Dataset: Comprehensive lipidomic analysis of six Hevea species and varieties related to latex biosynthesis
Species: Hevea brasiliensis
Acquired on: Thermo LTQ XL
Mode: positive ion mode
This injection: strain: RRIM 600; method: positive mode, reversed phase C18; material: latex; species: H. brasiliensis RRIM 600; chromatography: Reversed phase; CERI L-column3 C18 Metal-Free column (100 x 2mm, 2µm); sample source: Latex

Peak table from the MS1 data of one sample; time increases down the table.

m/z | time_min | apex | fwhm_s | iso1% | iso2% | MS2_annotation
371.1 | 12.66 | 8.8e3 | 73 | - | - |
223.1 | 12.70 | 6.5e3 | 46 | - | - |
341.1 | 12.71 | 6.3e3 | 31 | - | - |
697.2 | 12.86 | 8.5e3 | 63 | - | - |
1259.6 | 12.86 | 6.8e3 | 26 | 36 | - |
540.4 | 12.98 | 2.1e4 | 11 | 31 | - |
340.3 | 12.98 | 1.1e4 | 11 | - | - |
737.6 | 13.07 | 1.1e4 | 10 | 55 | - |
697.2 | 13.15 | 9.5e3 | 34 | - | - |
693.5 | 13.21 | 6.7e3 | 9 | 47 | - |
699.4 | 13.25 | 7.5e3 | 6 | 57 | - |
209.1 | 13.51 | 9.8e3 | 25 | - | - |
355.1 | 13.53 | 9.4e3 | 63 | - | - |
413.3 | 13.54 | 1.4e4 | 25 | - | - |
715.2 | 13.57 | 1.6e4 | 83 | - | - | C31H37F2N2O13S+
698.2 | 13.60 | 6.5e3 | 63 | - | - |
231.2 | 13.63 | 7.1e3 | 21 | - | - |
223.1 | 13.66 | 6.7e3 | 24 | - | - |
716.2 | 13.68 | 8.6e3 | 318 | - | - |
978.7 | 13.72 | 7.7e3 | 11 | 63 | - |
739.5 | 13.73 | 7.2e3 | 8 | 63 | - |
697.2 | 13.80 | 8.9e3 | 25 | - | - |
546.5 | 13.95 | 9.3e3 | 22 | 51 | - |
341.1 | 14.01 | 6.4e3 | 8 | - | - |
697.2 | 14.08 | 9.4e3 | 344 | - | - |
341.1 | 14.11 | 6.5e3 | 8 | - | - |
338.3 | 14.29 | 2.9e4 | 15 | 24 | - |
1006.7 | 14.39 | 2.2e4 | 13 | 73 | - |
1034.7 | 14.39 | 1.8e4 | 13 | 50 | - |
341.1 | 14.46 | 6.3e3 | 21 | - | - |
341.1 | 14.68 | 6.8e3 | 9 | - | - |
962.7 | 14.86 | 9.1e4 | 16 | 59 | 22 |
934.6 | 14.86 | 7.2e4 | 17 | 72 | 22 |
955.6 | 14.86 | 2.5e4 | 16 | 56 | - |
939.6 | 14.86 | 1.2e4 | 16 | - | - |
568.5 | 14.93 | 2.0e4 | 13 | 28 | - |
368.4 | 15.00 | 6.2e3 | 13 | - | - |
715.2 | 15.05 | 1.4e4 | 61 | - | - |
327.3 | 15.28 | 7.3e4 | 15 | 23 | - |
493.3 | 15.28 | 2.2e4 | 15 | 25 | - |
